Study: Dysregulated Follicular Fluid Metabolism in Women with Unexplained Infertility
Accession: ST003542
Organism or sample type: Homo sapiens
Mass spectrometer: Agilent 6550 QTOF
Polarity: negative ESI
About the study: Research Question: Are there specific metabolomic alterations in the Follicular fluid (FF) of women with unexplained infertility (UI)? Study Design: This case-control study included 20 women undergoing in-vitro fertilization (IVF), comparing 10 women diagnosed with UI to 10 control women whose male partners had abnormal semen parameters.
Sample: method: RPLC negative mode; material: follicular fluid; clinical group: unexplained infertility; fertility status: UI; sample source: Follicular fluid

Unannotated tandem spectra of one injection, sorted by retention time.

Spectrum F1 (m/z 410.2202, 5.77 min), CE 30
232.984[100%]
116.972[96%]
184.976[88%]
286.014[78%]
306.981[73%]
128.997[72%]
374.226[60%]
284.994[55%]
130.990[55%]
310.000[55%]
244.981[53%]
272.949[49%]
323.131[49%]
321.185[49%]

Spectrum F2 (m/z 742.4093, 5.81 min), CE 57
367.157[100%]
368.160[30%]
369.165[20%]
370.177[4%]
370.128[3%]
174.144[2%]
158.950[2%]
399.461[1%]
367.887[1%]

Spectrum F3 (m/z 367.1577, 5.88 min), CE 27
367.158[100%]
229.010[3%]
154.018[2%]
307.959[1%]

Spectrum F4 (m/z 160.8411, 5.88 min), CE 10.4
160.840[100%]
125.854[12%]
118.025[6%]

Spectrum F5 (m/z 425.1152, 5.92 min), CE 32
367.156[100%]
368.156[30%]
369.168[22%]
316.976[6%]
368.108[4%]
370.165[4%]
318.964[3%]
370.142[3%]
269.976[3%]
208.986[3%]
277.982[3%]
335.013[3%]
193.028[2%]
265.008[2%]

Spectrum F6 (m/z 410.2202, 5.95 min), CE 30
374.242[100%]
292.954[36%]
268.982[31%]
178.979[31%]
143.047[27%]
289.140[26%]
321.965[25%]
167.991[22%]
312.926[19%]
374.212[17%]
369.962[16%]
350.988[15%]
324.022[14%]
126.033[14%]

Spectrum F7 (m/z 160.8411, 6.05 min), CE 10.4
160.840[100%]
119.034[30%]
143.845[21%]

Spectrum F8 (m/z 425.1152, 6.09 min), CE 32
367.157[100%]
369.170[35%]
368.159[28%]
370.171[10%]
202.974[5%]
369.099[5%]
368.094[4%]
147.978[4%]
409.269[4%]
300.940[4%]
297.008[3%]
391.199[3%]
290.920[3%]
301.006[3%]

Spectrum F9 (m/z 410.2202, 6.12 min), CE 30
205.006[100%]
201.004[99%]
161.014[91%]
308.019[83%]
352.968[82%]
330.981[75%]
374.231[74%]
374.246[73%]
323.989[72%]
274.125[70%]
112.903[55%]
246.975[55%]
202.993[45%]
263.994[45%]

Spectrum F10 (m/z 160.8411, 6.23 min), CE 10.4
160.840[100%]
118.029[20%]
115.000[16%]

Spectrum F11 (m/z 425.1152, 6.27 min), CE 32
367.156[100%]
369.170[84%]
370.176[34%]
368.162[32%]
367.098[10%]
390.234[5%]
367.077[5%]
302.986[5%]
194.988[4%]
280.995[4%]
332.949[4%]
340.012[4%]
274.009[4%]
340.994[4%]

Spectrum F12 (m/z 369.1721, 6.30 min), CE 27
369.173[100%]
273.019[2%]
167.013[2%]
337.192[2%]
216.103[1%]
272.937[1%]
254.989[1%]
313.006[1%]
259.065[1%]
260.108[1%]
283.161[1%]

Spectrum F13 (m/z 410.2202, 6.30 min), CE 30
374.235[100%]
246.986[74%]
219.009[68%]
306.977[57%]
258.957[44%]
272.977[38%]
318.973[37%]
289.140[37%]
278.988[36%]
292.984[35%]
390.984[34%]
284.999[33%]
290.018[33%]
287.025[26%]

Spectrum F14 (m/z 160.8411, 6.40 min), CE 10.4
160.842[100%]
116.918[17%]
118.032[9%]

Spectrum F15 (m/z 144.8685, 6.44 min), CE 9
144.867[100%]
102.947[3%]

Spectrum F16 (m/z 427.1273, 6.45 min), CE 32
369.172[100%]
370.176[20%]
367.154[14%]
371.169[8%]
390.208[2%]
391.236[2%]
367.097[2%]
370.106[2%]
302.985[2%]
195.007[2%]
346.929[2%]
214.992[2%]
182.969[2%]
371.114[2%]

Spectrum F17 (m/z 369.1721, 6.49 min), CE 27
369.172[100%]
164.942[3%]
286.996[2%]
243.978[1%]
290.981[1%]
212.017[1%]
332.960[1%]
214.993[1%]
310.946[1%]
307.833[1%]

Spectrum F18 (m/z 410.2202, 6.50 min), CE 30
127.001[100%]
197.152[95%]
264.992[75%]
273.015[69%]
352.984[69%]
278.976[67%]
316.047[63%]
279.977[61%]
325.976[60%]
167.995[59%]
242.974[59%]
352.922[58%]
124.987[55%]
288.986[54%]

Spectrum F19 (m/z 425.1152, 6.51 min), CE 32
369.172[100%]
367.157[47%]
370.170[20%]
390.240[13%]
368.160[9%]
367.094[5%]
368.120[4%]
371.174[3%]
406.943[3%]
392.237[3%]
340.984[3%]
103.022[2%]
332.967[2%]
316.013[2%]

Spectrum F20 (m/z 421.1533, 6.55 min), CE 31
367.154[100%]
221.006[33%]
239.012[27%]
278.982[20%]
228.990[19%]
256.962[18%]
336.988[16%]
341.992[15%]
276.994[14%]
170.983[14%]
230.974[14%]
280.005[13%]
238.098[13%]
354.941[12%]

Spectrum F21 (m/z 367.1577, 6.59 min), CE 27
367.157[100%]
157.177[8%]
154.823[7%]
328.981[5%]
346.955[5%]
295.947[3%]
329.981[2%]
189.973[2%]
176.218[2%]
154.993[2%]
129.964[1%]
147.002[1%]

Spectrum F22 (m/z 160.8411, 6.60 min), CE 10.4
160.840[100%]
118.990[10%]
118.025[8%]
157.890[7%]
119.033[6%]
114.999[4%]

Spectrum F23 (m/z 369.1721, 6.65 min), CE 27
369.173[100%]
254.989[2%]
158.853[2%]
284.940[2%]
244.949[2%]
287.003[2%]
160.141[2%]
158.990[1%]
197.037[1%]
170.988[1%]
166.874[1%]
352.961[1%]
304.968[1%]
100.954[1%]

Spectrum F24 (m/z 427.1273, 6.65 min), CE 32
369.172[100%]
370.175[39%]
367.140[10%]
367.160[10%]
371.173[7%]
302.988[6%]
391.242[5%]
174.967[4%]
290.984[4%]
390.241[4%]
298.986[3%]
266.987[3%]
288.991[3%]
130.993[3%]

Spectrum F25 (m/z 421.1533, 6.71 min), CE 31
367.157[100%]
340.985[84%]
324.991[65%]
298.204[54%]
158.985[51%]
255.001[48%]
112.984[45%]
314.983[43%]
230.007[36%]
361.010[35%]
167.007[35%]
248.998[35%]
186.992[31%]
334.028[30%]

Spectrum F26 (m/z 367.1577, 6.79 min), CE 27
367.158[100%]
287.163[4%]
278.988[3%]
349.947[2%]
129.019[2%]
230.990[2%]
150.061[1%]
334.831[1%]
291.002[1%]
254.967[1%]
244.992[1%]
264.991[1%]
266.982[1%]
348.988[1%]

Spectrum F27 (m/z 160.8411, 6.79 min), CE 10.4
160.841[100%]
118.027[11%]
114.906[2%]

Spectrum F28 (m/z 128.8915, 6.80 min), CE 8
128.890[100%]
128.868[11%]
129.008[11%]

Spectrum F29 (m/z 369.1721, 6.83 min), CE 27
369.172[100%]
116.983[3%]
304.985[3%]
166.987[2%]
134.897[2%]
320.977[2%]
109.059[2%]
293.127[2%]
293.010[2%]
271.985[1%]
216.994[1%]
268.982[1%]
330.955[1%]
256.973[1%]

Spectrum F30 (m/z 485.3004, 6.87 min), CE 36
369.172[100%]
302.987[92%]
322.991[64%]
350.017[50%]
113.062[42%]
388.982[38%]
254.988[37%]
408.973[34%]
277.065[34%]
267.986[29%]
355.021[29%]
138.975[29%]
216.989[28%]
198.978[27%]

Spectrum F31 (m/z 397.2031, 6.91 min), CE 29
397.206[100%]
290.978[10%]
316.985[8%]
340.986[8%]
338.998[8%]
378.982[8%]
177.200[8%]
210.998[7%]
340.938[6%]
328.983[6%]
290.996[6%]
318.978[6%]
112.959[6%]
307.188[6%]

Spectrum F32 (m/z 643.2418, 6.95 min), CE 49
146.867[100%]
332.972[97%]
289.016[79%]
366.992[78%]
256.095[76%]
497.958[70%]
279.005[65%]
318.967[61%]
173.978[61%]
253.995[61%]
332.944[60%]
329.102[58%]
326.960[57%]
237.094[55%]

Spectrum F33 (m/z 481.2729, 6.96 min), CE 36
172.879[100%]
367.156[96%]
112.986[91%]
290.984[59%]
257.209[56%]
338.985[56%]
170.970[54%]
356.966[54%]
187.879[50%]
288.987[50%]
369.177[49%]
272.997[49%]
380.985[49%]
191.982[48%]

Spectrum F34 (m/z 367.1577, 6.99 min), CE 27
367.156[100%]
260.996[6%]
160.144[6%]
182.005[6%]
168.051[5%]
160.127[5%]
333.139[5%]
328.982[4%]
313.149[4%]
205.961[4%]
140.166[3%]
365.445[3%]
302.985[3%]
283.965[3%]

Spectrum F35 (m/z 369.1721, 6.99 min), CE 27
369.172[100%]
160.985[3%]
116.950[2%]
244.967[2%]
328.985[2%]
280.980[1%]
318.824[1%]
266.970[1%]
243.007[1%]
223.207[1%]
318.979[1%]
289.221[1%]
313.725[1%]
247.982[1%]

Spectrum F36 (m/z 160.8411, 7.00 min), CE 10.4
160.841[100%]
118.917[27%]
116.930[27%]
118.025[14%]
143.998[8%]

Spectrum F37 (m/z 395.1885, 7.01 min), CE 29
395.188[100%]
264.989[13%]
314.983[12%]
356.975[12%]
116.991[11%]
330.983[10%]
128.994[9%]
278.961[9%]
245.003[9%]
120.990[9%]
370.282[9%]
248.996[8%]
116.007[8%]
290.978[8%]

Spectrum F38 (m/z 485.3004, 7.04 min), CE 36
303.004[100%]
369.168[79%]
303.991[66%]
356.983[61%]
161.020[59%]
323.001[53%]
115.067[52%]
341.981[51%]
338.829[51%]
368.101[51%]
428.215[50%]
300.988[45%]
181.011[45%]
282.962[42%]

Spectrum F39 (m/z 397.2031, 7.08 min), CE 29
397.202[100%]
316.985[11%]
290.980[7%]
358.976[6%]
268.984[5%]
337.981[5%]
256.986[5%]
279.005[5%]
190.954[4%]
101.024[4%]
277.990[4%]
178.987[4%]
193.008[4%]
234.984[4%]

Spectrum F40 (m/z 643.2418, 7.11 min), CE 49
137.023[100%]
343.004[75%]
238.996[71%]
379.003[62%]
197.046[61%]
611.702[56%]
535.167[52%]
297.102[50%]
175.908[50%]
385.005[49%]
332.016[48%]
454.992[46%]
220.058[46%]
399.971[44%]

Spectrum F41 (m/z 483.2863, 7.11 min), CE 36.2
302.987[100%]
399.287[61%]
208.981[54%]
376.984[47%]
258.998[46%]
340.977[45%]
370.177[42%]
104.992[41%]
308.997[39%]
401.291[36%]
367.147[36%]
206.991[35%]
342.997[34%]
386.977[33%]

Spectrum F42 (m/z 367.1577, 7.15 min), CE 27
367.157[100%]
178.989[7%]
307.005[5%]
192.960[5%]
349.190[4%]
346.964[4%]
300.940[4%]
313.191[4%]
162.806[4%]
155.987[4%]
171.049[4%]
118.992[3%]
218.974[3%]
228.986[3%]

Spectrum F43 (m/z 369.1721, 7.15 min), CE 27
369.170[100%]
228.986[7%]
330.976[5%]
172.910[4%]
264.954[4%]
278.983[3%]
328.977[3%]
332.999[3%]
136.983[3%]
309.983[3%]
348.982[3%]
253.008[3%]
262.977[3%]
250.985[3%]

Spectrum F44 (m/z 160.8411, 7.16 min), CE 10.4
160.843[100%]
118.027[73%]
115.999[49%]
126.925[36%]
135.046[23%]
145.049[12%]

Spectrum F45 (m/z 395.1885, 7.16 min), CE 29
395.187[100%]
281.004[8%]
378.952[6%]
203.983[6%]
290.990[6%]
256.984[5%]
132.990[5%]
356.951[5%]
307.945[5%]
329.995[4%]
269.994[4%]
378.996[4%]
288.992[4%]
269.051[4%]

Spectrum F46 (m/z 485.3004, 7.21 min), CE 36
302.986[100%]
322.991[96%]
256.986[72%]
326.927[63%]
249.824[63%]
164.998[52%]
407.130[51%]
316.986[51%]
154.905[49%]
163.001[48%]
244.982[46%]
296.931[46%]
210.994[44%]
390.010[40%]

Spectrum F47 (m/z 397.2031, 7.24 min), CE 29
397.203[100%]
378.984[8%]
340.975[7%]
296.997[7%]
275.036[7%]
290.989[6%]
314.976[5%]
284.036[5%]
271.168[5%]
358.993[5%]
278.982[4%]
302.977[4%]
351.210[4%]
308.982[4%]

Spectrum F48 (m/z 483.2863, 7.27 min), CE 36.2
448.304[100%]
399.291[93%]
266.987[57%]
331.233[52%]
295.980[45%]
330.209[44%]
115.063[43%]
358.986[42%]
332.211[42%]
154.900[39%]
308.043[37%]
264.943[37%]
369.172[36%]
340.959[35%]

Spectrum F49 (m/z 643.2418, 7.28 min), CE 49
303.002[100%]
400.970[93%]
357.006[90%]
154.877[88%]
219.004[81%]
136.987[79%]
108.020[74%]
461.121[71%]
371.101[71%]
288.010[66%]
577.220[64%]
350.982[59%]
241.017[58%]
320.991[55%]

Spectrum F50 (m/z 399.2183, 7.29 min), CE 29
399.218[100%]
340.972[8%]
290.976[7%]
294.980[6%]
108.972[5%]
302.981[5%]
292.999[5%]
246.990[5%]
214.980[5%]
220.952[5%]
310.987[4%]
256.986[4%]
358.993[4%]
278.988[4%]

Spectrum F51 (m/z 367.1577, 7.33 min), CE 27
367.157[100%]
319.988[7%]
229.991[6%]
348.991[6%]
268.987[6%]
232.995[4%]
135.005[4%]
328.952[4%]
348.969[4%]
284.998[3%]
328.982[3%]
288.152[3%]
350.982[3%]
112.988[2%]

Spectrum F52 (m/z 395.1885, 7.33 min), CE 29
395.188[100%]
160.838[6%]
290.988[4%]
275.006[4%]
186.997[4%]
374.988[4%]
260.003[4%]
238.986[4%]
129.083[4%]
310.983[4%]
207.027[3%]
272.996[3%]
240.997[3%]
322.941[3%]

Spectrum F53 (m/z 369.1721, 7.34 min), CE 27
369.170[100%]
188.996[3%]
352.987[3%]
120.966[3%]
306.956[3%]
248.980[2%]
350.982[2%]
328.982[2%]
300.958[2%]
306.985[2%]
260.018[2%]
290.984[2%]
270.985[1%]
337.021[1%]

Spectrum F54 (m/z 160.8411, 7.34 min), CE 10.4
160.842[100%]
118.923[30%]
114.958[29%]
118.025[14%]
119.029[8%]

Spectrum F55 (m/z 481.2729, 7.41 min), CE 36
448.305[100%]
331.227[64%]
399.289[50%]
115.075[45%]
113.022[42%]
400.291[19%]
399.245[16%]
115.030[15%]
306.987[14%]
332.222[12%]
449.314[12%]
290.988[12%]
372.968[11%]
356.967[11%]

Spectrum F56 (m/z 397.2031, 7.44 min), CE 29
397.201[100%]
228.990[7%]
378.974[7%]
336.113[5%]
189.021[5%]
359.203[5%]
224.953[4%]
187.867[4%]
352.971[4%]
339.939[3%]
320.975[3%]
272.949[3%]
196.878[3%]
339.000[3%]

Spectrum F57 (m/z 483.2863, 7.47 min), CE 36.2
115.072[100%]
399.293[94%]
399.248[88%]
448.308[74%]
360.954[70%]
331.223[51%]
329.210[48%]
386.291[43%]
400.278[41%]
448.235[36%]
338.985[33%]
375.007[33%]
302.985[32%]
365.254[30%]

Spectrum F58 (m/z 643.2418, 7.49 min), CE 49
350.970[100%]
378.965[96%]
413.987[62%]
337.148[53%]
307.056[52%]
288.968[49%]
128.997[47%]
283.989[43%]
224.982[42%]
204.990[39%]
194.978[39%]
216.985[38%]
146.854[38%]
242.022[37%]

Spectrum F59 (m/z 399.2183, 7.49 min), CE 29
399.218[100%]
158.833[6%]
119.010[5%]
194.984[5%]
154.990[4%]
318.967[4%]
340.974[3%]
290.974[3%]
271.000[3%]
348.989[3%]
341.960[3%]
338.978[3%]
352.981[3%]
354.974[2%]

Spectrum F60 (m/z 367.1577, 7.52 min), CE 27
367.156[100%]
216.984[8%]
186.919[8%]
328.960[7%]
166.990[5%]
347.995[5%]
229.029[4%]
348.994[3%]
291.008[3%]
318.974[3%]
244.992[3%]
149.103[3%]
252.991[3%]
110.980[3%]
